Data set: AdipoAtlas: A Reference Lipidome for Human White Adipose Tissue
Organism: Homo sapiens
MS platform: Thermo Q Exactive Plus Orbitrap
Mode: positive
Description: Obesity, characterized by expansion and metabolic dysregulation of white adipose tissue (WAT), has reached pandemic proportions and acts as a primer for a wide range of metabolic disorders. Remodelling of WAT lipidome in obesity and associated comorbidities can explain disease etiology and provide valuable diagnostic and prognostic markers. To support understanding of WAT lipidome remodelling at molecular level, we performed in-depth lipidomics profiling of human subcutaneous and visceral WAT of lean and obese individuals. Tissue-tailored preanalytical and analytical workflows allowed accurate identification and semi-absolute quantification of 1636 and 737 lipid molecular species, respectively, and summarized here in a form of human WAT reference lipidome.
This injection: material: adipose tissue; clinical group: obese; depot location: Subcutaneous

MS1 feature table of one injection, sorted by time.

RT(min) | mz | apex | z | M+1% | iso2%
1.39 | 100.076 | 4.1e6 | - | - | -
1.40 | 103.132 | 1.4e7 | - | - | -
1.41 | 158.027 | 2.0e7 | - | - | -
1.41 | 141.000 | 6.3e6 | - | - | -
1.41 | 103.956 | 4.8e6 | - | - | -
1.42 | 105.954 | 2.2e6 | - | - | -
1.47 | 100.076 | 4.1e6 | - | - | -
1.48 | 103.956 | 5.1e6 | - | - | -
1.50 | 105.954 | 2.5e6 | - | - | -
1.51 | 144.982 | 2.6e7 | - | - | -
1.51 | 118.065 | 2.2e6 | - | - | -
1.52 | 103.956 | 5.8e6 | - | - | -
1.55 | 146.980 | 1.1e7 | - | - | -
1.55 | 105.954 | 2.7e6 | - | - | -
1.57 | 144.982 | 2.5e7 | - | - | -
1.57 | 103.956 | 5.6e6 | - | - | -
1.57 | 149.023 | 4.4e6 | - | - | -
1.59 | 267.172 | 1.7e7 | 1 | 12 | 1
1.59 | 211.109 | 4.1e6 | 1 | 10 | -
1.59 | 118.087 | 2.9e6 | - | - | -
1.65 | 144.982 | 2.7e7 | - | - | -
1.65 | 146.980 | 1.2e7 | - | - | -
1.65 | 103.956 | 6.3e6 | - | - | -
1.65 | 149.023 | 6.1e6 | 1 | 9 | -
1.65 | 279.159 | 5.9e6 | 1 | 18 | -
1.65 | 301.141 | 2.4e6 | 1 | 18 | -
1.67 | 158.027 | 2.0e7 | 1 | 8 | 5
1.68 | 100.076 | 4.0e6 | - | - | -
1.70 | 146.980 | 1.1e7 | - | - | -
1.70 | 141.000 | 6.2e6 | - | - | -
1.70 | 105.954 | 3.1e6 | - | - | -
1.72 | 100.076 | 3.9e6 | - | - | -
1.73 | 146.980 | 1.2e7 | - | - | -
1.73 | 141.000 | 6.2e6 | - | - | -
1.79 | 146.980 | 1.3e7 | - | - | -
1.79 | 103.956 | 6.1e6 | - | - | -
1.80 | 105.954 | 3.0e6 | - | - | -
1.81 | 158.027 | 1.9e7 | - | - | -
1.81 | 141.000 | 6.6e6 | - | - | -
1.83 | 103.956 | 6.4e6 | - | - | -
1.84 | 100.076 | 3.9e6 | - | - | -
1.88 | 144.982 | 2.8e7 | 1 | 5 | 46
1.88 | 118.087 | 2.9e6 | - | - | -
1.88 | 118.065 | 2.1e6 | - | - | -
1.91 | 103.132 | 1.3e7 | - | - | -
1.91 | 141.000 | 6.7e6 | - | - | -
1.91 | 103.956 | 6.4e6 | - | - | -
1.91 | 100.076 | 3.9e6 | - | - | -
1.91 | 158.027 | 1.9e7 | - | - | -
1.94 | 343.332 | 4.0e6 | 1 | 20 | 3
1.95 | 103.132 | 1.3e7 | - | - | -
1.95 | 141.000 | 6.2e6 | - | - | -
1.97 | 100.076 | 4.0e6 | - | - | -
1.97 | 118.065 | 2.3e6 | - | - | -
2.00 | 118.087 | 2.9e6 | - | - | -
2.01 | 118.065 | 2.0e6 | - | - | -
2.04 | 141.000 | 6.5e6 | - | - | -
2.04 | 100.076 | 3.7e6 | - | - | -
2.04 | 214.084 | 2.0e6 | - | - | -
2.07 | 118.065 | 2.1e6 | - | - | -
2.09 | 144.982 | 2.5e7 | - | - | -
2.10 | 146.980 | 1.2e7 | - | - | -
2.10 | 100.076 | 3.9e6 | - | - | -
2.10 | 144.982 | 2.4e7 | - | - | -
2.10 | 103.956 | 6.4e6 | - | - | -
2.10 | 118.087 | 2.9e6 | - | - | -
2.11 | 141.000 | 6.3e6 | - | - | -
2.13 | 100.076 | 3.9e6 | - | - | -
2.16 | 103.132 | 1.3e7 | - | - | -
2.18 | 141.000 | 6.6e6 | - | - | -
2.22 | 105.954 | 2.7e6 | - | - | -
2.23 | 158.027 | 2.1e7 | - | - | -
2.23 | 141.000 | 6.7e6 | - | - | -
2.24 | 100.076 | 3.9e6 | - | - | -
2.28 | 103.956 | 5.8e6 | - | - | -
2.29 | 146.980 | 1.1e7 | - | - | -
2.30 | 118.065 | 2.3e6 | - | - | -
2.33 | 100.076 | 3.7e6 | - | - | -
2.34 | 103.132 | 1.3e7 | - | - | -
2.34 | 118.087 | 2.9e6 | - | - | -
2.36 | 214.095 | 2.0e6 | - | - | -
2.38 | 100.076 | 4.1e6 | - | - | -
2.39 | 141.000 | 6.6e6 | - | - | -
2.41 | 144.982 | 2.3e7 | - | - | -
2.41 | 105.954 | 2.6e6 | 1 | 3 | -
2.44 | 146.980 | 1.1e7 | - | - | -
2.44 | 118.065 | 2.1e6 | - | - | -
2.46 | 118.087 | 2.9e6 | - | - | -
2.47 | 141.000 | 6.6e6 | - | - | -
2.48 | 371.363 | 2.4e6 | 1 | 28 | 4
2.48 | 158.027 | 2.1e7 | - | - | -
2.48 | 103.956 | 5.5e6 | - | - | -
2.50 | 146.980 | 1.0e7 | - | - | -
2.51 | 103.132 | 1.3e7 | - | - | -
2.51 | 103.956 | 5.2e6 | - | - | -
2.54 | 103.956 | 5.2e6 | - | - | -
2.56 | 118.065 | 2.2e6 | - | - | -
2.58 | 100.076 | 4.1e6 | - | - | -
2.58 | 118.087 | 3.0e6 | - | - | -
2.61 | 141.000 | 6.2e6 | - | - | -
2.62 | 103.956 | 5.5e6 | - | - | -
2.64 | 100.076 | 4.2e6 | - | - | -
2.64 | 105.954 | 2.6e6 | - | - | -
2.65 | 146.980 | 1.0e7 | - | - | -
2.66 | 141.000 | 5.8e6 | - | - | -
2.67 | 422.303 | 2.1e6 | - | - | -
2.67 | 406.329 | 4.8e6 | 1 | 26 | -
2.68 | 105.954 | 2.4e6 | 1 | 3 | -
2.74 | 103.956 | 5.1e6 | - | - | -
2.74 | 144.982 | 2.2e7 | - | - | -
2.74 | 384.347 | 4.6e6 | - | - | -
2.75 | 100.076 | 3.7e6 | - | - | -
2.77 | 118.087 | 2.6e6 | - | - | -
2.80 | 103.956 | 5.3e6 | - | - | -
2.80 | 118.087 | 2.9e6 | - | - | -
2.80 | 158.027 | 2.2e7 | - | - | -
2.81 | 214.084 | 1.9e6 | - | - | -
2.82 | 100.076 | 4.3e6 | - | - | -
2.82 | 118.065 | 2.1e6 | - | - | -
2.87 | 146.980 | 9.2e6 | - | - | -
2.87 | 158.027 | 2.0e7 | - | - | -
2.87 | 105.954 | 2.4e6 | - | - | -
2.91 | 103.132 | 1.3e7 | - | - | -
2.92 | 100.076 | 3.7e6 | - | - | -
2.93 | 103.956 | 4.7e6 | - | - | -
2.94 | 158.027 | 2.1e7 | 1 | 6 | -
2.94 | 141.000 | 6.8e6 | - | - | -
2.94 | 353.266 | 5.7e6 | 1 | 18 | 3
2.97 | 105.954 | 2.1e6 | - | - | -
2.99 | 100.076 | 4.0e6 | - | - | -
2.99 | 141.000 | 6.3e6 | - | - | -
3.02 | 144.982 | 2.0e7 | - | - | -
3.02 | 146.980 | 9.0e6 | - | - | -
3.02 | 105.954 | 2.4e6 | - | - | -
3.02 | 118.065 | 2.0e6 | - | - | -
3.06 | 103.132 | 1.3e7 | 1 | 0 | -
3.06 | 103.956 | 4.9e6 | - | - | -
3.06 | 158.027 | 2.2e7 | - | - | -
3.06 | 141.000 | 6.9e6 | - | - | -
3.06 | 105.954 | 2.1e6 | - | - | -
3.06 | 214.095 | 2.0e6 | - | - | -
3.08 | 118.065 | 2.0e6 | - | - | -
3.09 | 228.196 | 2.5e6 | 1 | 16 | -
3.11 | 141.000 | 7.4e6 | - | - | -
3.11 | 103.956 | 4.8e6 | - | - | -
3.12 | 118.087 | 3.0e6 | - | - | -
3.17 | 105.954 | 2.2e6 | - | - | -
3.18 | 100.076 | 3.7e6 | - | - | -
3.18 | 118.087 | 2.7e6 | - | - | -
3.20 | 158.027 | 2.1e7 | - | - | -
3.20 | 103.132 | 1.3e7 | - | - | -
3.22 | 100.076 | 4.2e6 | - | - | -
3.22 | 382.368 | 2.8e6 | 1 | 27 | 5
3.23 | 141.000 | 6.5e6 | - | - | -
3.24 | 103.956 | 4.4e6 | - | - | -
3.25 | 144.982 | 1.9e7 | - | - | -
3.25 | 146.980 | 8.8e6 | - | - | -
3.26 | 103.956 | 4.6e6 | - | - | -
3.26 | 105.954 | 2.2e6 | - | - | -
3.27 | 158.027 | 2.2e7 | 1 | 7 | 5
3.31 | 384.347 | 3.8e6 | - | - | -
3.32 | 118.065 | 2.0e6 | - | - | -
3.34 | 158.027 | 2.1e7 | - | - | -
3.34 | 100.076 | 3.8e6 | - | - | -
3.35 | 146.980 | 8.3e6 | - | - | -
3.35 | 406.329 | 3.9e6 | - | - | -
3.36 | 144.982 | 1.8e7 | - | - | -
3.37 | 105.954 | 2.1e6 | - | - | -
3.38 | 158.027 | 2.2e7 | - | - | -
3.38 | 214.085 | 2.4e6 | - | - | -
3.39 | 144.982 | 1.8e7 | - | - | -
3.40 | 103.132 | 1.3e7 | - | - | -
3.42 | 105.954 | 1.9e6 | - | - | -
3.43 | 100.076 | 4.3e6 | - | - | -
3.44 | 144.982 | 1.7e7 | - | - | -
3.48 | 118.087 | 2.4e6 | - | - | -
3.49 | 103.956 | 4.2e6 | - | - | -
3.50 | 146.980 | 8.3e6 | - | - | -
3.53 | 158.027 | 2.1e7 | - | - | -
3.54 | 118.087 | 2.7e6 | - | - | -
3.55 | 103.132 | 1.3e7 | - | - | -
3.56 | 118.065 | 2.2e6 | - | - | -
3.57 | 100.076 | 4.1e6 | - | - | -
3.57 | 144.982 | 1.7e7 | - | - | -
3.57 | 146.980 | 8.0e6 | - | - | -
3.58 | 214.084 | 2.2e6 | - | - | -
3.58 | 149.023 | 2.0e6 | - | - | -
3.60 | 103.132 | 1.2e7 | - | - | -
3.60 | 100.076 | 4.4e6 | - | - | -
3.63 | 103.132 | 1.3e7 | - | - | -
3.63 | 103.956 | 3.8e6 | - | - | -
3.64 | 158.027 | 2.1e7 | - | - | -
3.66 | 105.954 | 2.1e6 | - | - | -
3.69 | 118.065 | 2.0e6 | - | - | -
3.70 | 149.023 | 2.2e6 | - | - | -
3.70 | 391.284 | 2.0e6 | 1 | 26 | -
3.72 | 141.000 | 7.3e6 | - | - | -
3.74 | 118.087 | 2.7e6 | - | - | -
3.75 | 146.980 | 7.8e6 | - | - | -
3.76 | 381.298 | 4.6e6 | 1 | 24 | 3
3.76 | 103.956 | 4.5e6 | - | - | -
3.76 | 105.954 | 1.9e6 | - | - | -
3.78 | 118.065 | 2.1e6 | - | - | -
3.81 | 158.027 | 2.4e7 | - | - | -
3.81 | 103.956 | 3.9e6 | - | - | -
3.82 | 118.087 | 2.9e6 | - | - | -
3.86 | 103.132 | 1.2e7 | - | - | -
3.86 | 214.084 | 2.0e6 | - | - | -
3.87 | 158.027 | 2.2e7 | - | - | -
3.89 | 103.956 | 4.1e6 | - | - | -
3.89 | 215.089 | 2.4e6 | - | - | -
3.89 | 105.954 | 2.0e6 | - | - | -
3.95 | 214.085 | 1.9e6 | - | - | -
3.96 | 103.956 | 4.2e6 | - | - | -
3.97 | 144.982 | 1.7e7 | - | - | -
3.97 | 103.132 | 1.3e7 | - | - | -
3.97 | 146.980 | 7.5e6 | - | - | -
3.99 | 100.076 | 4.2e6 | - | - | -
4.04 | 144.982 | 1.6e7 | - | - | -
4.05 | 141.000 | 7.3e6 | - | - | -
4.05 | 118.087 | 2.8e6 | - | - | -
4.06 | 100.076 | 4.3e6 | - | - | -
4.09 | 118.065 | 2.1e6 | - | - | -
4.10 | 144.982 | 1.5e7 | - | - | -
4.14 | 103.956 | 3.5e6 | - | - | -
4.14 | 141.000 | 7.0e6 | - | - | -
4.15 | 158.027 | 2.2e7 | - | - | -
4.17 | 100.076 | 3.9e6 | - | - | -
4.17 | 214.085 | 2.2e6 | - | - | -
4.20 | 158.027 | 2.3e7 | 1 | 7 | 5
4.20 | 141.000 | 7.3e6 | - | - | -
4.20 | 103.956 | 4.0e6 | - | - | -
4.21 | 144.982 | 1.6e7 | - | - | -
4.21 | 103.132 | 1.2e7 | - | - | -
4.21 | 146.980 | 7.3e6 | - | - | -
4.24 | 100.076 | 3.9e6 | - | - | -
4.27 | 100.076 | 4.3e6 | - | - | -
4.27 | 149.023 | 2.1e6 | - | - | -
4.32 | 118.087 | 2.7e6 | - | - | -
4.34 | 141.000 | 6.7e6 | - | - | -
4.34 | 118.087 | 2.5e6 | - | - | -
4.38 | 158.027 | 2.2e7 | - | - | -
4.40 | 100.076 | 4.2e6 | - | - | -
4.40 | 103.956 | 3.5e6 | - | - | -
4.41 | 158.027 | 2.3e7 | - | - | -
4.44 | 141.000 | 6.8e6 | - | - | -
4.47 | 158.027 | 2.2e7 | - | - | -
4.48 | 360.324 | 3.0e6 | 1 | 24 | 4
4.50 | 338.342 | 3.3e7 | 1 | 23 | 3
4.50 | 103.132 | 1.2e7 | - | - | -
4.50 | 376.298 | 2.0e6 | 1 | 23 | -
4.51 | 144.982 | 1.5e7 | - | - | -
4.51 | 118.087 | 2.8e6 | - | - | -
4.52 | 100.076 | 4.3e6 | - | - | -
4.53 | 141.000 | 7.0e6 | - | - | -
4.53 | 103.956 | 3.6e6 | - | - | -
4.53 | 158.027 | 2.1e7 | - | - | -
4.54 | 214.084 | 2.0e6 | - | - | -
4.60 | 144.982 | 1.5e7 | - | - | -
4.60 | 141.000 | 7.1e6 | 1 | 8 | -
4.61 | 100.076 | 4.4e6 | - | - | -
4.65 | 118.087 | 2.6e6 | - | - | -
4.65 | 103.132 | 1.3e7 | - | - | -
4.65 | 103.956 | 3.6e6 | - | - | -
4.66 | 158.027 | 2.4e7 | 1 | 7 | 5
4.68 | 146.980 | 6.5e6 | - | - | -
4.68 | 118.087 | 2.6e6 | - | - | -
4.69 | 144.982 | 1.3e7 | - | - | -
4.70 | 226.952 | 2.4e6 | - | - | -
4.71 | 214.095 | 2.3e6 | - | - | -
4.73 | 103.956 | 3.4e6 | - | - | -
4.74 | 214.085 | 2.1e6 | - | - | -
4.75 | 158.027 | 2.3e7 | - | - | -
4.76 | 141.000 | 7.2e6 | - | - | -
4.79 | 103.956 | 3.4e6 | - | - | -
4.80 | 103.132 | 1.2e7 | - | - | -
4.81 | 144.982 | 1.4e7 | - | - | -
4.82 | 226.952 | 2.2e6 | - | - | -
4.84 | 100.076 | 4.2e6 | - | - | -
4.87 | 149.023 | 2.0e6 | - | - | -
4.90 | 118.087 | 2.9e6 | - | - | -
4.90 | 214.084 | 2.0e6 | - | - | -
4.91 | 144.982 | 1.3e7 | - | - | -
4.91 | 103.956 | 3.5e6 | - | - | -
4.91 | 226.952 | 2.3e6 | - | - | -
4.92 | 158.027 | 2.3e7 | - | - | -
4.92 | 141.000 | 7.2e6 | - | - | -
4.93 | 103.956 | 3.5e6 | - | - | -
4.97 | 100.076 | 4.3e6 | - | - | -
5.02 | 118.065 | 2.1e6 | - | - | -
5.04 | 158.027 | 2.2e7 | - | - | -
5.04 | 141.000 | 6.8e6 | - | - | -
5.04 | 103.956 | 3.3e6 | - | - | -
5.04 | 431.179 | 2.2e6 | 1 | 29 | 5
5.08 | 158.027 | 2.3e7 | - | - | -
5.08 | 214.084 | 2.2e6 | - | - | -
5.10 | 100.076 | 4.3e6 | - | - | -
5.10 | 149.023 | 2.1e6 | - | - | -
5.12 | 103.132 | 1.3e7 | - | - | -
5.13 | 103.956 | 3.4e6 | - | - | -
5.14 | 146.980 | 6.1e6 | - | - | -
5.18 | 118.065 | 2.0e6 | - | - | -
5.22 | 103.956 | 2.9e6 | - | - | -
5.23 | 144.982 | 1.3e7 | - | - | -
5.23 | 118.087 | 2.6e6 | - | - | -
5.23 | 214.084 | 2.1e6 | - | - | -
5.27 | 146.980 | 5.8e6 | - | - | -
5.28 | 100.076 | 4.3e6 | - | - | -
5.29 | 103.132 | 1.2e7 | - | - | -
5.29 | 149.023 | 2.0e6 | - | - | -
5.30 | 158.027 | 2.4e7 | - | - | -
5.30 | 103.956 | 3.2e6 | - | - | -
5.30 | 118.087 | 2.7e6 | - | - | -
5.32 | 146.980 | 5.8e6 | - | - | -
5.37 | 149.023 | 1.9e6 | - | - | -
5.40 | 103.132 | 1.2e7 | - | - | -
5.44 | 158.027 | 2.4e7 | - | - | -
5.44 | 100.076 | 4.2e6 | - | - | -
5.45 | 146.980 | 5.7e6 | - | - | -
5.45 | 103.956 | 3.0e6 | - | - | -
5.46 | 214.084 | 2.0e6 | - | - | -
5.47 | 141.000 | 7.3e6 | - | - | -
5.48 | 103.132 | 1.2e7 | - | - | -
5.51 | 158.027 | 2.4e7 | - | - | -
5.54 | 149.023 | 2.0e6 | - | - | -
5.55 | 100.076 | 4.5e6 | - | - | -
5.57 | 214.095 | 2.0e6 | - | - | -
5.60 | 158.027 | 2.3e7 | - | - | -
5.61 | 118.087 | 2.9e6 | - | - | -
5.61 | 118.065 | 2.0e6 | - | - | -
5.65 | 103.132 | 1.2e7 | - | - | -
5.67 | 158.027 | 2.4e7 | - | - | -
5.67 | 141.000 | 7.3e6 | - | - | -
5.67 | 103.956 | 3.0e6 | - | - | -
5.68 | 214.084 | 2.1e6 | - | - | -
5.68 | 100.076 | 4.4e6 | - | - | -
5.69 | 103.132 | 1.3e7 | - | - | -
5.75 | 144.982 | 1.2e7 | - | - | -
5.76 | 226.952 | 2.7e6 | - | - | -
5.78 | 214.085 | 2.0e6 | - | - | -
5.79 | 118.087 | 2.9e6 | - | - | -
5.79 | 149.023 | 1.9e6 | - | - | -
5.80 | 103.132 | 1.2e7 | - | - | -
5.84 | 149.023 | 2.0e6 | - | - | -
5.85 | 100.076 | 4.4e6 | - | - | -
5.85 | 103.956 | 2.9e6 | 1 | 5 | 46
5.85 | 214.095 | 2.1e6 | - | - | -
5.86 | 141.000 | 7.7e6 | - | - | -
5.87 | 146.980 | 5.2e6 | - | - | -
5.88 | 103.956 | 2.7e6 | - | - | -
5.90 | 214.085 | 2.0e6 | - | - | -
5.94 | 158.027 | 2.5e7 | - | - | -
5.94 | 141.000 | 7.6e6 | - | - | -
6.00 | 146.980 | 5.3e6 | - | - | -
6.01 | 103.132 | 1.2e7 | - | - | -
6.04 | 226.951 | 2.7e6 | - | - | -
6.04 | 212.074 | 2.0e6 | - | - | -
6.06 | 214.084 | 2.1e6 | - | - | -
6.06 | 144.982 | 1.1e7 | - | - | -
6.06 | 103.956 | 2.6e6 | - | - | -
6.06 | 149.023 | 2.1e6 | - | - | -
6.08 | 385.346 | 6.7e6 | 1 | 31 | 5
6.10 | 158.027 | 2.4e7 | - | - | -
6.11 | 146.980 | 5.4e6 | - | - | -
6.12 | 198.185 | 1.6e7 | - | - | -
6.15 | 214.084 | 2.2e6 | - | - | -
6.16 | 141.000 | 7.9e6 | - | - | -
6.16 | 429.373 | 2.0e6 | - | - | -
6.17 | 118.087 | 2.8e6 | - | - | -
6.19 | 144.982 | 1.1e7 | - | - | -
6.19 | 141.000 | 7.2e6 | - | - | -
6.20 | 103.956 | 2.6e6 | - | - | -
6.23 | 149.023 | 2.1e6 | - | - | -
6.26 | 214.085 | 2.1e6 | - | - | -
6.29 | 214.095 | 2.2e6 | - | - | -
6.30 | 149.023 | 2.1e6 | - | - | -
6.32 | 704.578 | 2.3e6 | - | - | -
6.34 | 141.000 | 7.7e6 | - | - | -
6.34 | 703.575 | 5.6e6 | - | - | -
6.34 | 103.956 | 2.4e6 | - | - | -
6.38 | 141.000 | 7.0e6 | - | - | -
6.39 | 100.076 | 4.4e6 | - | - | -
6.41 | 146.980 | 4.5e6 | - | - | -
6.42 | 144.982 | 1.0e7 | - | - | -
6.44 | 141.000 | 7.2e6 | - | - | -
6.44 | 103.956 | 2.3e6 | - | - | -
6.45 | 100.076 | 4.5e6 | - | - | -
6.45 | 149.023 | 2.2e6 | - | - | -
6.46 | 369.352 | 2.2e6 | 1 | 26 | -
6.51 | 158.027 | 2.4e7 | - | - | -
6.51 | 144.982 | 9.6e6 | - | - | -
6.51 | 141.000 | 7.4e6 | - | - | -
6.51 | 1194.818 | 4.2e6 | 1 | 86 | 33
6.52 | 103.132 | 1.2e7 | - | - | -
6.53 | 226.951 | 2.7e6 | - | - | -
6.56 | 103.956 | 2.2e6 | - | - | -
6.57 | 100.076 | 4.5e6 | - | - | -
6.57 | 214.084 | 2.1e6 | - | - | -
6.58 | 144.982 | 9.7e6 | - | - | -
6.59 | 146.980 | 4.5e6 | - | - | -
